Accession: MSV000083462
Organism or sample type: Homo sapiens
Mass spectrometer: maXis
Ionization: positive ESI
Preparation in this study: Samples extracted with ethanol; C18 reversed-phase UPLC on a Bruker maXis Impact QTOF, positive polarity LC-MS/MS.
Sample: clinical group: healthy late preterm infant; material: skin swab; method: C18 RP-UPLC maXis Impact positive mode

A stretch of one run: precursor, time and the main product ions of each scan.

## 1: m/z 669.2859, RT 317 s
<peaks>
(169.104 11)
(227.145 15)
(337.109 32)
(337.203 12)
(353.105 21)
(353.199 29)
(353.235 9)
(369.170 8)
(489.209 13)
(549.234 25)
(550.240 10)
(609.260 71)
(610.262 19)
(669.282 100)
</peaks>

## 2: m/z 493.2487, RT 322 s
<peaks>
(107.087 4)
(111.089 3)
(149.099 3)
(153.092 3)
(155.114 3)
(167.073 3)
(173.136 3)
(249.115 4)
(289.145 3)
(305.143 3)
(475.245 3)
(490.312 3)
(491.302 17)
(493.249 100)
</peaks>

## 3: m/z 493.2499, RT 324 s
<peaks>
(127.080 6)
(135.120 5)
(149.060 5)
(149.136 5)
(167.070 8)
(247.086 5)
(249.113 7)
(249.149 5)
(269.140 10)
(275.125 5)
(490.297 8)
(491.268 24)
(491.307 31)
(493.247 100)
</peaks>

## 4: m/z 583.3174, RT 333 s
<peaks>
(197.080 5)
(211.098 5)
(213.110 4)
(227.129 7)
(261.114 4)
(267.160 10)
(337.110 25)
(338.118 4)
(395.212 17)
(409.227 7)
(423.209 7)
(580.345 6)
(581.338 24)
(583.317 100)
</peaks>

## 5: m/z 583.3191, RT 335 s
<peaks>
(125.098 8)
(195.099 6)
(227.132 12)
(245.137 6)
(267.161 24)
(268.163 6)
(337.107 38)
(339.182 6)
(395.213 10)
(437.225 6)
(558.021 9)
(580.369 13)
(581.335 66)
(583.318 100)
</peaks>

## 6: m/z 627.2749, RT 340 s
<peaks>
(213.115 12)
(227.132 27)
(263.082 13)
(301.102 8)
(337.106 13)
(439.170 24)
(453.188 20)
(457.180 23)
(624.042 100)
(624.317 45)
(625.044 19)
(625.253 8)
(625.326 29)
(627.278 60)
</peaks>

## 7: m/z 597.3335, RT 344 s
<peaks>
(125.096 2)
(183.100 2)
(189.116 3)
(211.095 3)
(227.130 6)
(387.240 3)
(409.226 23)
(410.231 3)
(413.220 2)
(437.221 7)
(438.224 2)
(594.335 3)
(595.352 29)
(597.332 100)
</peaks>

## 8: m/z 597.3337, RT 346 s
<peaks>
(125.098 3)
(189.116 3)
(211.096 6)
(227.131 11)
(337.111 4)
(351.222 4)
(387.245 4)
(409.225 20)
(410.231 3)
(437.221 10)
(594.336 4)
(594.379 4)
(595.351 58)
(597.334 100)
</peaks>

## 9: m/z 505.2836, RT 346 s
<peaks>
(151.111 6)
(175.150 5)
(211.099 4)
(261.117 10)
(293.221 4)
(317.179 62)
(318.182 11)
(333.205 4)
(493.306 6)
(502.296 6)
(502.352 7)
(503.304 49)
(503.358 100)
(505.285 35)
</peaks>

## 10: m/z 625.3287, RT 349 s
<peaks>
(437.220 9)
(477.995 4)
(540.013 11)
(558.023 4)
(622.037 100)
(623.040 27)
(625.327 34)
</peaks>

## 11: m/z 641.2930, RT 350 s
<peaks>
(227.131 47)
(228.136 7)
(245.075 11)
(263.085 20)
(301.101 10)
(335.224 12)
(337.109 7)
(415.170 12)
(453.185 76)
(454.190 22)
(471.197 39)
(472.202 9)
(639.344 20)
(641.294 100)
</peaks>

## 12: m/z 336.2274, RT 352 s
<peaks>
(93.072 21)
(105.036 27)
(195.105 20)
(231.092 20)
(247.089 29)
(294.246 47)
(334.215 20)
(336.230 100)
</peaks>

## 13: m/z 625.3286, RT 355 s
<peaks>
(477.996 5)
(540.013 11)
(558.025 4)
(622.037 100)
(623.040 27)
(625.329 7)
</peaks>

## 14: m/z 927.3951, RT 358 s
<peaks>
(365.219 3)
(425.237 3)
(611.278 6)
(611.320 4)
(612.284 2)
(613.298 18)
(614.298 3)
(747.323 4)
(807.352 11)
(808.359 4)
(867.374 22)
(868.377 12)
(869.377 3)
(927.397 100)
</peaks>

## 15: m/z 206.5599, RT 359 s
<peaks>
(77.040 9)
(95.050 20)
(105.036 98)
(117.003 8)
(150.985 12)
(160.994 28)
(168.999 13)
(179.004 65)
(197.015 100)
(198.019 12)
(199.048 8)
</peaks>

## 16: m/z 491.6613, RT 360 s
<peaks>
(105.035 28)
(149.062 51)
(150.065 5)
(197.015 6)
(215.026 10)
(267.058 6)
(285.068 8)
(334.101 100)
(335.103 12)
(345.069 3)
(371.085 12)
(389.096 9)
(475.113 28)
(476.117 7)
</peaks>

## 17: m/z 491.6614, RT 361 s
<peaks>
(105.035 29)
(149.062 52)
(150.065 5)
(197.015 6)
(215.025 10)
(267.058 5)
(285.068 8)
(334.100 100)
(335.104 13)
(345.069 3)
(371.085 12)
(389.096 9)
(475.112 28)
(476.116 8)
</peaks>

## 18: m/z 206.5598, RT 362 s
<peaks>
(95.046 12)
(105.035 71)
(106.045 6)
(150.984 8)
(151.989 8)
(160.993 16)
(179.004 35)
(197.015 100)
</peaks>

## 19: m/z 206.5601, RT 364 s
<peaks>
(95.051 22)
(105.035 99)
(106.038 14)
(117.000 6)
(150.985 23)
(160.992 14)
(168.998 7)
(179.005 48)
(197.014 100)
(198.021 12)
</peaks>

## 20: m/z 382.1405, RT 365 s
<peaks>
(105.033 6)
(109.104 6)
(121.102 8)
(135.123 6)
(149.063 15)
(153.094 9)
(165.093 56)
(193.125 36)
(207.144 6)
(215.028 7)
(291.206 13)
(382.140 100)
</peaks>

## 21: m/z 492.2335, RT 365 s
<peaks>
(105.035 29)
(149.062 56)
(150.065 6)
(179.004 3)
(197.015 6)
(215.026 10)
(267.058 6)
(285.068 8)
(334.101 100)
(335.104 10)
(371.085 12)
(389.097 8)
(475.113 27)
(476.117 7)
</peaks>

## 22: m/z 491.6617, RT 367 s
<peaks>
(105.035 32)
(149.062 55)
(150.065 5)
(179.004 4)
(197.016 6)
(215.026 10)
(267.058 5)
(285.068 10)
(334.101 100)
(335.104 12)
(371.085 11)
(389.097 8)
(475.113 29)
(476.116 8)
</peaks>

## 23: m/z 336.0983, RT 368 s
<peaks>
(95.051 6)
(105.035 99)
(106.038 10)
(149.062 100)
(150.065 17)
(160.993 11)
(179.004 34)
(197.015 55)
(198.019 4)
(215.026 92)
(216.030 8)
(233.036 7)
(267.057 8)
(285.069 13)
</peaks>

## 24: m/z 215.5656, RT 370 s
<peaks>
(56.967 8)
(95.050 34)
(105.036 85)
(160.996 10)
(179.004 65)
(197.015 100)
</peaks>

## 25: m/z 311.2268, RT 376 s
<peaks>
(95.087 5)
(105.035 38)
(119.088 3)
(127.113 3)
(149.062 100)
(165.092 5)
(193.125 9)
(215.024 4)
(293.216 25)
(294.219 3)
</peaks>

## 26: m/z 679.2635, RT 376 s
<peaks>
(337.109 57)
(337.240 5)
(338.113 11)
(365.141 100)
(365.233 6)
(366.144 21)
(367.156 3)
(383.180 6)
(677.393 4)
(677.454 5)
</peaks>

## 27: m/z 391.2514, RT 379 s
<peaks>
(105.035 8)
(149.059 5)
(163.077 5)
(351.188 5)
(389.239 8)
(391.250 100)
</peaks>

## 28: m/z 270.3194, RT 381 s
<peaks>
(95.089 4)
(130.162 8)
(151.114 3)
(156.179 3)
(158.192 21)
(159.198 3)
(186.223 6)
(268.167 3)
(270.320 100)
</peaks>

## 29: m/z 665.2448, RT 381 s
<peaks>
(337.109 74)
(338.113 16)
(351.125 100)
(352.128 21)
(371.216 4)
</peaks>

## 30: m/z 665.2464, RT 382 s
<peaks>
(337.109 71)
(338.113 15)
(351.125 100)
(352.129 21)
(353.130 4)
(371.219 7)
(663.350 4)
(663.426 4)
</peaks>

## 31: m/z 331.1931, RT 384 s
<peaks>
(105.035 24)
(119.052 15)
(149.062 100)
(150.066 8)
(163.078 21)
(164.080 4)
(331.194 19)
</peaks>

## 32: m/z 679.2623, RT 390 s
<peaks>
(337.109 50)
(338.115 7)
(361.237 4)
(363.224 5)
(365.140 100)
(366.144 26)
(367.148 4)
(677.428 5)
</peaks>

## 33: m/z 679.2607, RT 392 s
<peaks>
(335.216 3)
(337.110 83)
(337.238 3)
(338.113 16)
(363.222 4)
(365.141 100)
(366.146 22)
(367.150 5)
(677.388 5)
</peaks>

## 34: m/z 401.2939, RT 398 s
<peaks>
(105.035 10)
(125.096 4)
(149.065 4)
(163.078 9)
(197.011 3)
(215.028 7)
(399.276 6)
(399.315 11)
(401.295 100)
</peaks>

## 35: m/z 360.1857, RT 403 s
<peaks>
(105.035 95)
(106.038 6)
(163.078 100)
(164.081 10)
(179.005 4)
(197.015 7)
(215.025 14)
</peaks>

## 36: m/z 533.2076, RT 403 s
<peaks>
(105.035 65)
(163.078 83)
(164.082 10)
(215.026 14)
(301.113 30)
(362.133 100)
(363.135 10)
(381.107 12)
(399.117 44)
(400.119 10)
(503.145 84)
(504.149 27)
(521.156 31)
(522.159 9)
</peaks>

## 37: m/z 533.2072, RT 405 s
<peaks>
(105.035 92)
(163.078 100)
(164.081 12)
(197.015 11)
(215.026 17)
(301.114 38)
(362.132 99)
(363.135 12)
(381.108 16)
(399.117 61)
(400.120 15)
(503.145 95)
(504.147 29)
(521.156 35)
</peaks>

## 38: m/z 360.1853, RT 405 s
<peaks>
(105.035 92)
(106.038 7)
(163.078 100)
(164.081 10)
(179.005 5)
(197.016 8)
(215.026 16)
</peaks>

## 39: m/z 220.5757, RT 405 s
<peaks>
(77.039 7)
(95.050 10)
(105.036 69)
(106.044 3)
(150.986 21)
(160.995 15)
(169.000 4)
(179.004 21)
(197.015 53)
(198.018 4)
(215.026 100)
(216.029 6)
</peaks>

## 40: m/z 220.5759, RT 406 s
<peaks>
(56.970 4)
(77.040 6)
(95.051 15)
(105.036 95)
(106.037 8)
(134.990 4)
(150.984 26)
(160.993 13)
(168.994 12)
(179.005 33)
(197.015 58)
(198.017 5)
(215.025 100)
(216.030 6)
</peaks>

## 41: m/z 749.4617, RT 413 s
<peaks>
(89.061 3)
(121.067 3)
(133.089 11)
(144.080 2)
(177.115 6)
(247.208 7)
(291.236 5)
(365.140 4)
(451.240 2)
(707.305 3)
(746.448 6)
(746.952 6)
(747.464 4)
(749.458 100)
</peaks>

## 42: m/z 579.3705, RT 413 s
<peaks>
(89.061 36)
(102.068 25)
(121.065 35)
(124.082 27)
(133.088 100)
(144.078 41)
(177.114 60)
(242.289 25)
(247.210 37)
(291.237 22)
(407.214 36)
(451.234 46)
(495.265 36)
(577.348 34)
</peaks>

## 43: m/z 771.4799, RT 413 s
<peaks>
(89.060 4)
(133.087 11)
(144.080 4)
(165.093 3)
(166.093 3)
(177.115 7)
(247.209 5)
(291.235 6)
(427.112 4)
(768.463 7)
(768.521 5)
(768.966 7)
(769.478 3)
(771.472 100)
</peaks>

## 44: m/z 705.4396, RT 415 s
<peaks>
(365.141 100)
(366.144 19)
(705.431 13)
</peaks>

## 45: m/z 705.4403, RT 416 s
<peaks>
(133.088 3)
(365.142 100)
(366.145 19)
(702.423 3)
(705.433 44)
</peaks>

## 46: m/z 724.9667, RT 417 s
<peaks>
(89.061 33)
(121.067 22)
(124.083 21)
(133.088 100)
(144.080 27)
(147.083 14)
(166.092 25)
(177.115 40)
(188.106 14)
(247.210 52)
(291.237 43)
(365.141 35)
(407.208 18)
(451.237 21)
</peaks>

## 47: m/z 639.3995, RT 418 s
<peaks>
(89.061 2)
(121.067 2)
(124.083 2)
(133.088 6)
(144.079 2)
(177.115 3)
(247.210 4)
(291.238 2)
(365.141 2)
(636.386 10)
(636.445 3)
(636.886 6)
(637.390 3)
(639.394 100)
</peaks>

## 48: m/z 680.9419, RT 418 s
<peaks>
(89.061 11)
(121.067 9)
(133.089 25)
(144.080 6)
(166.094 7)
(177.116 11)
(247.211 15)
(291.236 11)
(337.111 37)
(338.116 6)
(341.273 7)
(365.143 100)
(366.146 21)
(451.238 6)
</peaks>

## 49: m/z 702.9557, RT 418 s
<peaks>
(89.061 11)
(102.071 5)
(121.067 10)
(133.088 27)
(144.080 9)
(166.094 7)
(177.116 19)
(188.107 5)
(247.210 16)
(291.238 12)
(365.143 100)
(366.147 9)
(407.211 5)
(451.240 8)
</peaks>

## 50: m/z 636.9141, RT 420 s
<peaks>
(89.062 41)
(121.066 44)
(133.088 100)
(144.079 45)
(166.094 24)
(177.114 35)
(247.211 65)
(291.237 49)
(337.112 81)
(338.115 27)
(365.145 26)
(451.237 28)
(633.430 44)
(634.431 30)
</peaks>

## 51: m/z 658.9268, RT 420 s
<peaks>
(89.061 15)
(121.066 14)
(133.088 39)
(144.080 14)
(147.083 7)
(165.094 7)
(166.094 8)
(177.115 19)
(247.210 22)
(291.237 19)
(365.143 100)
(366.146 15)
(407.210 11)
(451.241 9)
</peaks>

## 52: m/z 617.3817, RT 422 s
<peaks>
(89.061 3)
(133.088 5)
(177.115 3)
(247.210 3)
(319.229 21)
(320.233 4)
(455.993 3)
(477.997 6)
(540.015 12)
(558.022 5)
(614.369 7)
(614.872 6)
(615.371 4)
(617.378 100)
</peaks>

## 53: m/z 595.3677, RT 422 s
<peaks>
(89.061 2)
(121.066 2)
(133.088 5)
(147.083 2)
(177.116 3)
(247.210 3)
(291.237 2)
(297.246 2)
(407.210 1)
(592.357 9)
(592.418 4)
(592.860 6)
(593.361 4)
(595.365 100)
</peaks>

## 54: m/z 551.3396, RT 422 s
<peaks>
(89.061 4)
(121.066 5)
(124.081 2)
(133.088 5)
(177.115 2)
(247.209 4)
(451.237 2)
(548.330 11)
(548.387 7)
(548.832 9)
(549.329 9)
(549.391 3)
(549.659 2)
(551.338 100)
</peaks>

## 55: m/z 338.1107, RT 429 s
<peaks>
(115.087 26)
(121.103 23)
(207.057 52)
(251.081 53)
(338.112 100)
</peaks>

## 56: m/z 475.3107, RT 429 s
<peaks>
(472.302 11)
(472.802 7)
(473.349 100)
(475.311 47)
</peaks>

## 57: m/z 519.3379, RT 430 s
<peaks>
(133.087 4)
(516.328 9)
(516.828 6)
(517.376 93)
(519.337 100)
</peaks>

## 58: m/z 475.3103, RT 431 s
<peaks>
(133.089 3)
(472.302 16)
(472.802 11)
(473.349 100)
(475.311 71)
</peaks>

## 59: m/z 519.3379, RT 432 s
<peaks>
(89.062 2)
(516.327 13)
(516.831 7)
(517.376 75)
(519.337 100)
</peaks>

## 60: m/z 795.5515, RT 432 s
<peaks>
(793.536 3)
(795.552 100)
</peaks>

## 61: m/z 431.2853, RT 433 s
<peaks>
(89.062 4)
(133.086 4)
(251.082 3)
(277.098 5)
(406.262 3)
(428.275 23)
(428.777 26)
(429.322 100)
(431.283 24)
</peaks>

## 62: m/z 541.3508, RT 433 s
<peaks>
(89.062 3)
(133.087 5)
(144.078 1)
(151.109 1)
(177.115 1)
(241.218 3)
(251.082 1)
(331.181 1)
(363.171 1)
(538.341 12)
(538.839 8)
(539.341 3)
(539.841 1)
(541.349 100)
</peaks>

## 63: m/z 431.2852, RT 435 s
<peaks>
(89.060 4)
(133.088 4)
(251.083 4)
(277.098 4)
(406.263 4)
(428.275 39)
(428.776 29)
(429.323 100)
(431.284 36)
</peaks>

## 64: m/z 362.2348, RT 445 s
<peaks>
(89.023 4)
(181.041 4)
(183.078 5)
(189.047 4)
(205.092 4)
(207.055 13)
(227.109 4)
(233.069 5)
(251.083 21)
(271.132 4)
(277.099 14)
(321.122 7)
(340.221 14)
(362.235 100)
</peaks>

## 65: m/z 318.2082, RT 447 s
<peaks>
(105.035 13)
(149.061 16)
(150.066 15)
(161.067 14)
(163.029 8)
(181.040 8)
(183.079 9)
(205.093 10)
(207.055 22)
(225.067 7)
(233.071 20)
(251.083 29)
(277.099 28)
(318.209 100)
</peaks>

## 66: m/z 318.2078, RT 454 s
<peaks>
(149.062 31)
(150.064 25)
(161.068 13)
(163.029 15)
(181.039 17)
(205.090 15)
(207.055 40)
(227.107 14)
(233.070 30)
(234.186 14)
(251.081 35)
(277.097 25)
(296.194 12)
(318.208 100)
</peaks>

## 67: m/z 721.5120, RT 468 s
<peaks>
(337.106 1)
(365.138 1)
(718.422 1)
(718.471 1)
(719.447 4)
(721.513 100)
</peaks>

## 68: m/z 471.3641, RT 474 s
<peaks>
(125.062 2)
(133.102 3)
(425.341 2)
(426.346 2)
(453.334 13)
(454.339 4)
(469.347 5)
(471.369 100)
</peaks>

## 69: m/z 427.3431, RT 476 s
<peaks>
(119.084 4)
(147.116 5)
(149.133 4)
(151.076 4)
(159.121 8)
(186.948 5)
(215.024 4)
(225.077 10)
(311.294 6)
(411.309 3)
(411.368 4)
(425.326 4)
(425.357 5)
(427.342 100)
</peaks>

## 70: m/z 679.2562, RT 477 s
<peaks>
(337.108 49)
(338.111 11)
(365.138 100)
(366.141 20)
(677.400 4)
(677.485 60)
</peaks>

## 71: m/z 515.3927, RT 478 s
<peaks>
(513.359 8)
(515.392 100)
</peaks>

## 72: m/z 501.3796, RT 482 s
<peaks>
(499.373 5)
(501.378 100)
</peaks>

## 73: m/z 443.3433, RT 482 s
<peaks>
(119.085 5)
(135.082 5)
(135.118 5)
(145.101 8)
(149.133 5)
(173.099 5)
(243.174 5)
(259.036 4)
(285.182 5)
(389.170 5)
(409.347 8)
(427.356 6)
(441.322 23)
(443.338 100)
</peaks>

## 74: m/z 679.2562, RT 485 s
<peaks>
(337.107 42)
(338.108 8)
(365.138 100)
(366.143 19)
(676.083 4)
(676.428 4)
(677.484 58)
</peaks>

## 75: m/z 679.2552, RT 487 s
<peaks>
(337.106 43)
(338.109 9)
(365.139 100)
(366.142 27)
(514.408 3)
(676.091 5)
(676.423 3)
(676.764 3)
(677.484 62)
</peaks>

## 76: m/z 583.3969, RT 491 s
<peaks>
(89.060 4)
(125.097 4)
(133.088 4)
(177.115 3)
(180.989 3)
(235.000 3)
(267.159 9)
(317.177 8)
(484.382 3)
(505.311 4)
(558.014 5)
(580.376 4)
(581.411 5)
(583.396 100)
</peaks>

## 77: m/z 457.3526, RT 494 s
<peaks>
(127.039 3)
(147.118 1)
(153.026 2)
(161.136 2)
(171.027 3)
(199.025 11)
(217.038 3)
(421.345 3)
(436.339 2)
(437.337 1)
(439.353 1)
(455.348 3)
(457.354 100)
</peaks>

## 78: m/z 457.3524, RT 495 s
<peaks>
(127.040 9)
(153.017 3)
(187.150 3)
(199.023 10)
(439.365 4)
(455.341 6)
(457.354 100)
</peaks>

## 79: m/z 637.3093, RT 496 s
<peaks>
(147.116 6)
(239.049 4)
(325.201 7)
(337.027 26)
(337.107 7)
(393.089 38)
(394.092 6)
(469.120 7)
(525.182 29)
(526.183 8)
(581.245 100)
(582.250 27)
(583.251 6)
(637.308 39)
</peaks>

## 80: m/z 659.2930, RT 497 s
<peaks>
(136.062 3)
(317.175 3)
(337.107 4)
(657.460 29)
(659.292 100)
</peaks>

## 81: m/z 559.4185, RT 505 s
<peaks>
(135.119 2)
(233.117 2)
(261.149 3)
(557.389 5)
(559.420 100)
</peaks>

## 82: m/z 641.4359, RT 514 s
<peaks>
(117.093 2)
(317.181 2)
(325.200 17)
(326.203 3)
(337.106 11)
(638.418 4)
(639.384 2)
(639.433 3)
(641.435 100)
</peaks>

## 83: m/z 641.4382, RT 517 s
<peaks>
(305.159 2)
(325.197 11)
(326.207 2)
(331.214 2)
(337.107 9)
(338.108 2)
(345.207 2)
(371.241 2)
(638.405 3)
(639.430 5)
(641.435 100)
</peaks>

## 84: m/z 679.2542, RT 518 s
<peaks>
(337.106 47)
(338.109 10)
(365.137 100)
(366.140 18)
(367.144 4)
(677.453 5)
</peaks>

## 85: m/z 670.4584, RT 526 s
<peaks>
(325.199 4)
(365.138 4)
(667.398 7)
(667.451 5)
(667.513 7)
(667.892 2)
(668.398 3)
(668.520 3)
(670.458 100)
</peaks>

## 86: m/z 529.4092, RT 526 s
<peaks>
(151.114 2)
(509.383 2)
(527.386 6)
(529.411 100)
</peaks>

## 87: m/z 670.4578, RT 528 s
<peaks>
(117.093 2)
(325.199 2)
(365.141 3)
(366.144 1)
(407.202 1)
(667.406 4)
(667.448 4)
(667.509 4)
(668.372 1)
(668.408 2)
(668.461 1)
(668.514 2)
(670.458 100)
</peaks>

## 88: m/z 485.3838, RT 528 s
<peaks>
(483.346 3)
(485.383 100)
</peaks>

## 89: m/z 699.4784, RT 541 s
<peaks>
(117.090 1)
(157.124 1)
(175.131 2)
(337.106 1)
(389.249 1)
(401.234 2)
(447.301 1)
(563.378 1)
(679.454 1)
(696.463 1)
(696.962 2)
(697.468 2)
(697.966 1)
(699.478 100)
</peaks>

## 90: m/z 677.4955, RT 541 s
<peaks>
(108.085 7)
(115.077 4)
(117.092 6)
(157.121 3)
(175.129 4)
(337.104 42)
(338.109 8)
(365.137 100)
(366.141 20)
(675.447 4)
</peaks>

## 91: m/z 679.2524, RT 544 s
<peaks>
(87.043 4)
(108.085 3)
(115.077 4)
(117.090 5)
(175.135 3)
(337.106 48)
(338.108 11)
(365.075 5)
(365.137 100)
(366.141 25)
(677.426 7)
</peaks>
